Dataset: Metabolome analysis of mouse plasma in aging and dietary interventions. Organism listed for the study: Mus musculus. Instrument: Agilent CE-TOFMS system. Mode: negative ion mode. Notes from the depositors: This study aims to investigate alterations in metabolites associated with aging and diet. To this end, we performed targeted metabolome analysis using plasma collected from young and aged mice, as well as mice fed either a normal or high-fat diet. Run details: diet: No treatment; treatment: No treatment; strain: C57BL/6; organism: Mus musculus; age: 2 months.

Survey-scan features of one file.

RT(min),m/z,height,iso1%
26.51,77.996,4.0e3,-
26.51,121.470,1.7e3,-
26.54,120.842,2.5e3,-
26.54,121.707,1.6e3,-
26.55,60.581,3.6e3,-
26.55,60.717,2.9e3,-
26.55,121.444,2.0e3,-
26.55,121.534,1.6e3,-
26.57,61.094,3.0e3,-
26.58,121.816,1.4e3,-
26.59,92.291,3.5e3,-
26.59,294.987,2.2e3,-
26.59,61.308,2.1e3,-
26.59,66.001,1.4e3,-
26.60,60.202,6.7e3,-
26.60,58.856,4.2e3,-
26.60,92.335,3.1e3,-
26.60,92.514,1.9e3,-
26.60,121.508,1.7e3,-
26.62,121.367,2.0e3,-
26.63,58.543,2.8e3,-
26.64,120.172,7.1e3,-
26.64,60.736,3.0e3,-
26.64,60.931,2.7e3,-
26.64,118.526,1.8e3,-
26.65,119.930,6.7e3,-
26.65,120.753,3.0e3,-
26.67,120.970,2.4e3,-
26.67,106.021,1.7e3,-
26.69,58.677,4.0e3,-
26.69,91.036,1.6e3,-
26.71,61.089,2.9e3,-
26.72,60.166,6.8e3,-
26.72,77.999,3.7e3,-
26.73,118.311,1.8e3,-
26.74,61.509,1.7e3,-
26.74,62.085,1.3e3,-
26.75,60.863,2.7e3,-
26.75,61.490,1.8e3,-
26.77,118.691,1.7e3,-
26.77,118.970,1.6e3,-
26.78,92.195,4.6e3,-
26.78,60.636,3.4e3,-
26.79,60.184,6.6e3,-
26.79,92.224,4.1e3,-
26.79,294.981,2.1e3,-
26.79,344.976,1.5e3,-
26.79,66.001,1.4e3,-
26.80,60.373,4.7e3,-
26.80,58.749,4.3e3,-
26.80,194.993,2.9e3,-
26.80,61.883,1.4e3,-
26.80,92.744,1.3e3,-
26.81,60.681,3.2e3,-
26.82,60.736,3.0e3,-
26.82,121.265,2.3e3,-
26.82,118.033,1.8e3,-
26.83,92.425,2.6e3,-
26.83,118.514,1.8e3,-
26.84,118.260,1.8e3,-
26.84,61.540,1.7e3,-
26.85,60.880,2.6e3,-
26.85,123.992,1.7e3,-
26.88,121.316,2.0e3,-
26.88,92.677,1.4e3,-
26.89,120.803,2.9e3,-
26.90,58.520,2.6e3,-
26.91,92.341,3.0e3,-
26.91,60.958,2.3e3,-
26.91,94.992,2.0e3,-
26.92,58.731,4.1e3,-
26.92,61.426,1.9e3,-
26.92,118.958,1.6e3,-
26.94,92.458,2.2e3,-
26.96,120.280,5.3e3,-
26.96,121.624,1.6e3,-
26.96,61.591,1.6e3,-
26.96,61.920,1.3e3,-
26.97,61.144,2.5e3,-
26.98,92.313,3.5e3,-
26.98,92.368,3.0e3,-
26.98,144.995,2.5e3,-
26.99,150.043,1.4e3,-
27.01,157.037,4.4e3,-
27.02,344.982,1.4e3,-
27.03,122.041,2.5e3,-
27.04,61.162,2.3e3,-
27.04,72.995,1.5e3,-
27.04,178.072,1.4e3,-
27.06,120.587,3.4e3,-
27.06,194.993,3.0e3,-
27.07,121.919,1.3e3,-
27.08,60.184,6.8e3,-
27.08,61.938,1.4e3,-
27.09,60.166,6.5e3,-
27.09,94.017,4.5e3,-
27.09,77.022,1.5e3,-
27.09,121.688,1.4e3,-
27.09,64.991,1.3e3,-
27.11,94.014,4.2e3,-
27.11,61.312,2.1e3,-
27.11,79.016,1.3e3,-
27.13,120.753,2.8e3,-
27.13,121.617,1.5e3,-
27.16,58.873,4.0e3,-
27.16,61.358,2.0e3,-
27.16,124.035,1.6e3,-
27.16,344.976,1.5e3,-
27.17,121.823,1.5e3,-
27.17,64.994,1.3e3,-
27.18,60.940,2.7e3,-
27.20,118.615,1.7e3,-
27.20,150.048,1.3e3,-
27.22,120.172,6.9e3,-
27.22,120.408,4.2e3,-
27.22,61.426,1.9e3,-
27.22,118.583,1.7e3,-
27.22,121.624,1.6e3,-
27.23,194.993,3.0e3,-
27.23,118.355,1.9e3,-
27.24,119.981,6.3e3,-
27.24,61.545,1.7e3,-
27.24,150.043,1.3e3,-
27.27,58.971,4.4e3,-
27.27,62.032,2.5e3,-
27.27,61.700,1.6e3,-
27.27,77.022,1.4e3,-
27.28,61.153,2.4e3,-
27.30,75.980,2.3e3,-
27.31,106.021,1.7e3,-
27.32,121.553,1.7e3,-
27.32,682.021,1.3e3,-
27.34,120.204,6.3e3,-
27.34,61.481,1.7e3,-
27.36,194.983,3.0e3,-
27.36,118.375,1.9e3,-
27.37,121.585,1.6e3,-
27.38,60.166,7.1e3,-
27.38,61.518,1.7e3,-
27.39,120.651,3.1e3,-
27.39,121.521,1.7e3,-
27.39,61.897,1.5e3,-
27.39,682.027,1.5e3,-
27.39,121.848,1.3e3,-
27.40,120.817,2.7e3,-
27.40,61.773,1.4e3,-
27.40,141.014,1.3e3,-
27.41,61.167,2.4e3,-
27.42,123.993,1.7e3,-
27.43,60.821,2.8e3,-
27.43,61.208,2.3e3,-
27.43,118.665,1.8e3,-
27.43,121.945,1.4e3,-
27.45,60.867,2.7e3,-
27.45,106.025,1.9e3,-
27.45,118.933,1.7e3,-
27.46,120.172,7.2e3,-
27.46,61.381,2.0e3,-
27.46,61.879,1.4e3,-
27.47,121.361,1.9e3,-
27.47,61.468,1.9e3,-
27.47,118.691,1.7e3,-
27.49,61.856,1.6e3,-
27.49,121.611,1.5e3,-
27.50,60.722,3.2e3,-
27.51,58.838,4.4e3,-
27.51,61.125,2.7e3,-
27.51,77.022,1.8e3,-
27.51,121.560,1.7e3,-
27.51,61.636,1.5e3,-
27.52,121.771,1.5e3,-
27.52,66.002,1.3e3,-
27.53,60.536,3.8e3,-
27.53,65.998,1.4e3,-
27.56,60.292,5.4e3,-
27.56,118.476,1.8e3,-
27.58,144.990,2.8e3,-
27.58,61.317,2.1e3,-
27.60,60.853,2.8e3,-
27.60,61.294,2.2e3,-
27.63,60.202,6.1e3,-
27.63,92.190,4.6e3,-
27.65,121.521,1.7e3,-
27.66,120.408,4.2e3,-
27.66,92.397,2.9e3,-
27.66,118.933,1.9e3,-
27.66,91.035,1.8e3,-
27.66,61.463,1.8e3,-
27.66,124.039,1.5e3,-
27.67,92.336,2.9e3,-
27.67,60.835,2.7e3,-
27.67,94.991,1.8e3,-
27.68,120.478,4.1e3,-
27.68,144.995,2.5e3,-
27.68,118.261,1.9e3,-
27.68,123.994,1.6e3,-
27.69,119.923,7.1e3,-
27.69,120.676,3.2e3,-
27.69,194.988,3.2e3,-
27.70,120.817,2.7e3,-
27.70,121.534,1.7e3,-
27.70,682.029,1.3e3,-
27.71,60.618,3.5e3,-
27.71,62.026,2.4e3,-
27.73,121.816,1.4e3,-
27.73,62.066,1.4e3,-
27.75,60.903,2.5e3,-
27.75,118.970,1.7e3,-
27.75,61.806,1.5e3,-
27.75,61.888,1.3e3,-
27.76,61.527,1.8e3,-
27.77,123.988,1.8e3,-
27.77,62.103,1.3e3,-
27.78,120.964,2.3e3,-
27.78,118.235,2.0e3,-
27.78,150.047,1.4e3,-
27.81,61.828,1.4e3,-
27.82,58.838,4.0e3,-
27.82,92.246,3.9e3,-
27.82,61.263,2.2e3,-
27.82,61.344,2.0e3,-
27.82,117.970,1.5e3,-
27.82,344.982,1.5e3,-
27.85,58.971,4.3e3,-
27.85,60.908,2.5e3,-
27.85,118.843,1.5e3,-
27.85,141.014,1.3e3,-
27.86,120.663,3.3e3,-
27.86,144.991,2.5e3,-
27.86,121.290,2.0e3,-
27.88,194.988,3.0e3,-
27.88,121.278,2.1e3,-
27.88,61.399,1.9e3,-
27.89,92.190,5.0e3,-
27.89,61.851,1.4e3,-
27.91,61.609,1.7e3,-
27.92,60.690,3.3e3,-
27.92,118.438,1.9e3,-
27.92,121.637,1.6e3,-
27.95,120.728,2.9e3,-
27.95,118.311,1.9e3,-
